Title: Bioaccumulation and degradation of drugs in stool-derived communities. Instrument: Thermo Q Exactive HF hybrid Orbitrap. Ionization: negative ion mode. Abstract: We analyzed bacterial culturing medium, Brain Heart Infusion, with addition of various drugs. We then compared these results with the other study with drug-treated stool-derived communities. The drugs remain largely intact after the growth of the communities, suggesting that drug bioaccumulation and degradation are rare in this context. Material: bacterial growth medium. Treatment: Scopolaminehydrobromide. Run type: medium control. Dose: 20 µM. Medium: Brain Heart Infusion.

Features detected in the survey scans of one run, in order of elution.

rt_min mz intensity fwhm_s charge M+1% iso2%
2.60 259.007 4.1e5 2 - - -
2.60 264.110 3.8e5 3 - - -
2.60 114.055 3.5e5 5 - - -
2.60 111.029 3.2e5 2 - - -
2.60 415.220 2.8e5 3 - - -
2.60 222.077 2.6e5 2 - - -
2.60 110.986 2.4e5 2 - - -
2.60 115.039 1.9e5 5 - - -
2.60 124.040 1.8e5 16 - - -
2.60 440.252 1.5e6 2 - - -
2.60 666.348 1.3e6 2 1 55 -
2.60 186.040 1.3e6 2 - - -
2.60 301.152 1.3e6 2 - - -
2.60 177.040 1.2e6 4 - - -
2.60 344.183 1.1e6 3 - - -
2.60 583.310 1.0e6 2 1 41 -
2.60 205.065 9.6e5 2 - - -
2.60 774.332 6.5e5 2 1 42 -
2.60 191.763 5.5e5 3 - - -
2.60 704.310 5.1e5 2 - - -
2.60 275.089 4.5e5 2 - - -
2.60 132.066 4.1e5 2 - - -
2.60 405.029 2.7e5 2 - - -
2.60 427.220 1.5e5 2 - - -
2.61 188.092 1.5e6 3 - - -
2.61 640.332 1.2e6 2 - - -
2.61 353.157 7.8e5 2 - - -
2.61 292.130 6.2e5 2 - - -
2.61 228.063 5.8e5 2 - - -
2.61 343.198 3.7e5 3 - - -
2.61 241.081 3.7e5 2 - - -
2.61 335.146 3.6e5 2 - - -
2.61 371.194 2.7e5 4 - - -
2.61 273.942 2.3e5 2 - - -
2.61 217.113 2.0e5 4 - - -
2.62 447.192 1.3e6 2 1 21 -
2.62 302.172 9.8e5 5 - - -
2.62 576.235 9.2e5 2 1 22 -
2.62 159.040 4.4e5 2 - - -
2.62 286.105 4.2e5 3 - - -
2.62 129.102 4.1e5 3 - - -
2.62 349.162 3.8e5 9 - - -
2.62 469.205 2.6e5 2 - - -
2.62 452.252 2.5e5 1 - - -
2.62 445.231 2.3e5 8 - - -
2.62 431.142 1.1e6 2 - - -
2.62 351.105 6.3e5 2 - - -
2.62 261.073 5.1e5 2 - - -
2.62 329.060 4.8e5 2 - - -
2.62 459.137 4.8e5 1 - - -
2.62 233.078 2.9e5 2 - - -
2.62 153.066 2.7e5 2 - - -
2.62 407.167 2.6e5 2 - - -
2.62 314.993 2.6e5 2 - - -
2.62 327.168 2.1e5 3 - - -
2.62 141.066 1.9e5 2 - - -
2.62 60.766 1.9e5 2 - - -
2.63 475.205 7.7e5 2 - - -
2.63 185.056 6.4e5 3 - - -
2.63 433.194 4.0e5 2 - - -
2.63 473.153 2.4e5 3 - - -
2.63 64.783 2.3e5 3 - - -
2.63 373.123 2.3e5 2 - - -
2.63 64.782 2.2e5 3 - - -
2.64 275.071 7.1e5 3 - - -
2.64 854.427 4.8e5 2 1 39 -
2.64 406.183 3.7e5 3 - - -
2.64 576.272 3.4e5 2 - - -
2.64 301.131 2.0e5 2 - - -
2.64 190.928 2.0e5 3 - - -
2.64 395.167 1.3e5 2 - - -
2.65 395.131 8.5e5 2 - - -
2.65 331.113 6.4e5 2 - - -
2.65 435.246 5.3e5 2 - - -
2.65 310.097 3.2e5 5 - - -
2.65 277.123 2.5e5 3 - - -
2.65 364.199 1.4e5 2 - - -
2.65 355.199 6.5e5 2 - - -
2.65 242.126 4.0e5 2 - - -
2.65 372.139 2.5e5 5 - - -
2.65 187.072 2.4e5 2 - - -
2.65 439.194 2.4e5 2 - - -
2.65 468.220 2.2e5 3 - - -
2.65 474.222 1.7e5 2 - - -
2.66 315.093 1.1e6 2 - - -
2.66 436.157 8.9e5 2 - - -
2.66 353.049 3.6e5 2 - - -
2.66 202.035 3.3e5 3 - - -
2.66 202.072 2.7e5 2 - - -
2.66 443.215 2.5e5 3 - - -
2.66 365.156 1.6e5 3 - - -
2.67 156.066 1.3e6 3 - - -
2.67 227.104 1.3e6 3 - - -
2.67 438.210 1.2e6 2 - - -
2.67 229.046 1.2e6 2 - - -
2.67 387.060 1.2e6 2 - - -
2.67 281.114 1.1e6 2 1 16 -
2.67 130.061 9.1e5 2 - - -
2.67 354.141 8.7e5 2 - - -
2.67 265.094 8.2e5 2 - - -
2.67 131.034 7.2e5 2 - - -
2.67 332.183 7.2e5 2 - - -
2.67 383.167 5.5e5 2 - - -
2.67 424.032 5.3e5 2 - - -
2.67 179.731 5.1e5 2 - - -
2.67 178.384 4.9e5 2 - - -
2.67 454.205 4.8e5 3 - - -
2.67 121.029 4.0e5 42 - - -
2.67 357.251 3.9e5 3 - - -
2.67 171.040 3.6e5 2 - - -
2.67 89.779 3.5e5 2 - - -
2.67 401.204 3.3e5 7 - - -
2.67 261.979 3.2e5 2 - - -
2.67 367.105 3.2e5 2 - - -
2.67 510.231 3.0e5 2 - - -
2.67 276.073 2.7e5 5 - - -
2.67 573.268 2.7e5 5 - - -
2.67 385.173 2.4e5 3 - - -
2.67 221.066 2.1e5 3 - - -
2.67 313.077 1.9e5 3 - - -
2.67 222.007 1.7e5 3 - - -
2.67 247.043 1.6e5 2 - - -
2.67 350.138 1.4e5 5 - - -
2.67 412.220 1.5e6 4 1 17 -
2.67 316.115 1.3e6 2 - - -
2.67 87.008 1.3e6 5 - - -
2.67 360.178 1.3e6 5 1 17 -
2.67 279.099 1.2e6 2 - - -
2.67 348.123 1.1e6 2 1 20 -
2.67 278.981 1.1e6 2 - - -
2.67 626.298 1.0e6 2 1 39 -
2.67 330.077 9.6e5 3 - - -
2.67 209.066 9.4e5 4 - - -
2.67 196.072 9.3e5 2 - - -
2.67 410.130 9.2e5 2 - - -
2.67 470.152 9.2e5 2 - - -
2.67 329.183 8.3e5 2 - - -
2.67 85.028 8.1e5 4 - - -
2.67 458.188 7.8e5 2 - - -
2.67 130.050 7.2e5 4 - - -
2.67 446.142 6.8e5 2 - - -
2.67 262.087 6.8e5 3 - - -
2.67 314.100 5.2e5 2 - - -
2.67 410.178 4.3e5 2 - - -
2.67 245.042 4.2e5 4 - - -
2.67 191.002 4.2e5 5 - - -
2.67 431.215 4.1e5 3 - - -
2.67 326.124 3.8e5 2 - - -
2.67 71.013 3.6e5 3 - - -
2.67 371.266 3.5e5 4 - - -
2.67 447.209 3.3e5 3 - - -
2.67 218.103 3.2e5 2 - - -
2.67 89.781 3.1e5 2 - - -
2.67 486.257 2.7e5 3 - - -
2.67 245.121 2.7e5 4 - - -
2.67 472.241 2.5e5 5 - - -
2.67 272.089 2.3e5 3 - - -
2.67 427.183 2.2e5 2 - - -
2.67 470.225 2.2e5 7 - - -
2.67 402.199 2.0e5 3 - - -
2.67 302.562 1.9e5 5 - - -
2.68 345.104 1.5e6 2 - - -
2.68 278.125 1.4e6 3 - - -
2.68 424.194 1.4e6 3 1 15 -
2.68 315.168 1.3e6 5 1 16 -
2.68 525.232 1.3e6 2 - - -
2.68 155.046 1.0e6 2 - - -
2.68 560.240 8.2e5 2 - - -
2.68 522.231 7.3e5 2 - - -
2.68 284.136 6.6e5 2 - - -
2.68 284.045 6.6e5 3 - - -
2.68 187.941 6.3e5 7 - - -
2.68 498.231 6.2e5 2 - - -
2.68 338.136 6.2e5 2 - - -
2.68 399.189 6.1e5 2 - - -
2.68 484.215 5.2e5 2 - - -
2.68 298.070 3.9e5 2 - - -
2.68 245.078 3.9e5 6 - - -
2.68 131.045 3.9e5 2 - - -
2.68 272.078 3.5e5 1 - - -
2.68 347.110 2.8e5 2 - - -
2.68 507.231 2.7e5 2 - - -
2.68 351.087 2.4e5 4 - - -
2.68 490.252 2.4e5 3 - - -
2.68 362.120 2.2e5 3 - - -
2.68 243.018 2.2e5 4 - - -
2.68 225.007 2.2e5 4 - - -
2.68 117.074 1.9e5 8 - - -
2.68 364.149 1.5e5 5 - - -
2.69 263.071 1.2e6 2 - - -
2.69 544.263 8.5e5 2 1 26 -
2.69 191.055 7.5e5 4 - - -
2.69 422.142 5.4e5 2 - - -
2.69 417.199 4.0e5 10 - - -
2.69 289.141 3.3e5 3 - - -
2.69 436.193 3.0e5 4 - - -
2.69 234.062 2.9e5 3 - - -
2.69 317.045 2.1e5 3 - - -
2.69 457.158 2.0e5 2 - - -
2.69 392.117 2.0e5 3 - - -
2.69 473.225 1.9e5 7 - - -
2.69 61.032 1.9e5 3 - - -
2.69 61.033 1.8e5 2 - - -
2.69 119.053 8.1e5 1 - - -
2.69 358.125 5.0e5 5 - - -
2.69 269.137 3.1e5 2 - - -
2.69 495.258 2.8e5 2 - - -
2.69 226.119 1.9e5 2 - - -
2.69 463.205 1.7e5 2 - - -
2.70 421.183 1.3e6 3 1 18 -
2.70 526.216 1.1e6 3 1 23 -
2.70 202.997 4.2e5 4 - - -
2.70 292.140 3.4e5 6 - - -
2.70 300.084 1.6e5 4 - - -
2.70 129.936 1.5e5 4 - - -
2.71 484.241 1.4e6 2 1 29 -
2.71 226.039 1.2e6 4 - - -
2.71 435.189 1.2e6 3 - - -
2.71 267.099 9.8e5 4 1 13 -
2.71 298.114 9.4e5 2 - - -
2.71 259.091 7.8e5 2 - - -
2.71 331.162 6.2e5 5 - - -
2.71 205.035 5.4e5 7 - - -
2.71 317.136 4.6e5 2 - - -
2.71 210.991 4.3e5 2 - - -
2.71 347.166 4.2e5 6 - - -
2.71 119.047 3.9e5 2 - - -
2.71 61.279 3.7e5 2 - - -
2.71 396.054 3.4e5 2 - - -
2.71 61.278 3.1e5 4 - - -
2.71 216.051 2.8e5 3 - - -
2.71 262.057 2.7e5 5 - - -
2.71 206.067 2.6e5 2 - - -
2.71 458.226 2.6e5 3 - - -
2.71 201.099 2.4e5 2 - - -
2.71 246.111 2.2e5 5 - - -
2.71 206.049 2.0e5 3 - - -
2.71 378.134 2.0e5 3 - - -
2.71 513.268 1.7e5 6 - - -
2.72 309.109 1.4e6 2 1 9 -
2.72 256.130 1.3e6 2 - - -
2.72 628.310 9.3e5 3 1 37 -
2.72 753.380 8.8e5 2 1 40 -
2.72 72.008 8.7e5 2 - - -
2.72 171.077 8.6e5 2 - - -
2.72 140.966 6.8e5 1 - - -
2.72 186.038 6.1e5 2 - - -
2.72 476.152 6.0e5 4 - - -
2.72 375.188 4.0e5 5 - - -
2.72 359.194 3.4e5 8 - - -
2.72 663.300 3.1e5 2 - - -
2.72 232.932 3.0e5 6 - - -
2.72 459.210 2.7e5 4 - - -
2.72 313.152 2.7e5 2 - - -
2.72 275.125 2.5e5 9 - - -
2.72 276.102 2.4e5 2 - - -
2.72 217.976 2.4e5 2 - - -
2.72 335.146 2.2e5 3 - - -
2.72 389.205 2.1e5 6 - - -
2.72 233.155 2.0e5 11 - - -
2.72 380.146 1.8e5 3 - - -
2.72 264.073 1.3e5 6 - - -
2.72 248.078 1.3e5 3 - - -
2.72 295.094 1.2e6 2 1 15 -
2.72 182.057 8.3e5 2 - - -
2.72 379.172 6.8e5 5 1 15 -
2.72 266.078 2.9e5 2 - - -
2.72 294.110 2.7e5 2 - - -
2.72 542.163 2.3e5 2 - - -
2.72 173.056 1.9e5 5 - - -
2.72 185.006 1.8e5 2 - - -
2.72 429.163 1.5e5 3 - - -
2.73 613.267 1.4e6 2 1 34 -
2.73 288.120 7.4e5 2 - - -
2.73 385.137 6.6e5 2 - - -
2.73 569.294 5.3e5 2 - - -
2.73 383.167 2.6e5 2 - - -
2.73 366.131 2.6e5 2 - - -
2.73 357.178 2.2e5 3 - - -
2.73 217.083 1.9e5 2 - - -
2.73 415.147 1.7e5 2 - - -
2.73 115.087 1.7e5 2 - - -
2.73 112.040 1.4e5 2 - - -
2.73 303.029 1.3e5 2 - - -
2.74 489.203 1.2e6 2 - - -
2.74 811.422 8.2e5 2 1 42 -
2.74 163.024 6.7e5 2 - - -
2.74 607.214 5.7e5 2 - - -
2.74 866.392 3.8e5 2 - - -
2.74 660.312 3.7e5 2 - - -
2.74 407.168 3.3e5 7 - - -
2.74 456.210 3.1e5 3 - - -
2.74 321.049 3.0e5 2 - - -
2.74 263.107 2.9e5 2 - - -
2.74 470.190 2.3e5 2 - - -
2.74 448.242 2.2e5 3 - - -
2.74 526.252 2.2e5 3 - - -
2.74 557.222 1.6e5 2 - - -
2.74 374.157 1.5e6 8 1 17 -
2.74 543.279 1.2e6 2 1 32 -
2.74 191.071 9.3e5 5 - - -
2.74 371.121 4.8e5 2 - - -
2.74 422.178 4.7e5 2 - - -
2.74 336.121 3.8e5 2 - - -
2.74 478.191 3.0e5 2 - - -
2.74 188.056 2.8e5 3 - - -
2.74 352.065 2.7e5 2 - - -
2.74 330.094 2.6e5 2 - - -
2.74 499.253 2.2e5 5 - - -
2.74 420.199 2.0e5 3 - - -
2.74 530.247 1.8e5 4 - - -
2.74 355.162 1.7e5 2 - - -
2.74 165.001 1.4e5 2 - - -
2.74 128.959 1.4e5 6 - - -
2.75 413.069 1.3e6 2 1 18 -
2.75 191.065 1.2e6 3 - - -
2.75 308.125 8.0e5 2 - - -
2.75 317.098 5.6e5 3 - - -
2.75 374.118 3.5e5 2 - - -
2.75 241.130 3.2e5 3 - - -
2.75 514.252 3.2e5 3 - - -
2.75 410.106 3.0e5 2 - - -
2.75 541.263 2.6e5 2 - - -
2.75 323.121 2.4e5 2 - - -
2.75 476.216 2.3e5 3 - - -
2.75 213.088 2.0e5 3 - - -
2.75 261.073 1.9e5 2 - - -
2.75 566.752 1.6e5 2 2 94 -
2.75 295.006 1.5e5 2 - - -
2.75 494.200 1.5e5 3 - - -
2.75 360.051 1.5e5 2 - - -
2.75 551.222 1.5e5 1 - - -
2.75 289.104 1.5e5 2 - - -
2.75 386.059 1.3e5 2 - - -
2.76 560.258 5.0e5 3 - - -
2.76 357.251 4.6e5 3 - - -
2.76 343.126 2.2e5 4 - - -
2.76 351.141 2.0e5 3 - - -
2.76 657.323 2.0e5 2 - - -
2.76 197.012 1.8e5 2 - - -
2.76 261.099 1.8e5 3 - - -
2.76 422.070 1.5e5 2 - - -
2.76 632.205 1.5e5 2 - - -
2.76 209.066 1.1e6 3 - - -
2.76 210.088 1.0e6 3 - - -
2.76 685.319 7.2e5 3 2 66 -
2.76 341.109 4.8e5 2 - - -
2.76 506.274 2.9e5 2 - - -
2.76 455.102 2.7e5 2 - - -
2.76 324.120 2.7e5 2 - - -
2.76 314.136 1.5e5 4 - - -
2.76 507.158 1.4e5 2 - - -
2.76 404.104 1.4e5 2 - - -
2.76 355.235 1.3e5 3 - - -
2.77 210.991 1.3e6 2 - - -
2.77 87.008 6.0e5 2 - - -
2.77 746.357 5.2e5 3 1 35 -
2.77 444.210 2.9e5 8 - - -
2.77 216.099 2.8e5 4 - - -
2.77 420.235 2.6e5 3 - - -
2.77 716.349 2.2e5 2 - - -
2.77 343.235 1.8e5 2 - - -
2.77 473.152 1.7e5 3 - - -
2.78 284.137 9.9e5 2 - - -
2.78 166.034 4.7e5 2 - - -
2.78 270.121 4.3e5 3 - - -
2.78 251.079 3.6e5 2 - - -
2.78 430.194 3.3e5 6 - - -
2.78 224.077 2.6e5 3 - - -
2.78 452.179 1.9e5 3 - - -
2.78 307.115 1.9e5 3 - - -
2.78 645.311 1.6e5 3 - - -
2.79 224.023 6.6e5 3 - - -
2.79 320.173 5.2e5 2 1 17 -
2.79 338.184 5.0e5 3 - - -
2.79 572.116 4.4e5 3 - - -
2.79 500.237 3.7e5 3 - - -
2.79 691.236 3.3e5 2 - - -
2.79 385.257 2.5e5 2 - - -
2.79 343.162 2.2e5 3 - - -
2.79 200.056 2.1e5 8 - - -
2.79 216.110 1.6e5 2 - - -
2.79 168.981 1.5e5 2 - - -
2.79 201.088 1.5e6 2 - - -
2.79 517.214 1.3e6 2 1 23 -
2.79 229.083 1.3e6 3 1 11 -
2.79 504.147 1.1e6 4 1 21 -
2.79 387.189 9.8e5 3 1 21 -
2.79 318.131 8.7e5 2 - - -
2.79 428.215 6.2e5 3 - - -
2.79 263.071 5.0e5 3 - - -
2.79 513.232 4.1e5 3 - - -
2.79 353.183 2.7e5 2 - - -
2.79 216.051 2.4e5 6 - - -
2.79 421.246 2.0e5 3 - - -
2.79 444.174 1.8e5 2 - - -
2.79 435.236 1.7e5 3 - - -
2.79 327.168 1.7e5 2 - - -
2.79 339.087 1.4e5 3 - - -
2.80 188.104 5.0e5 2 - - -
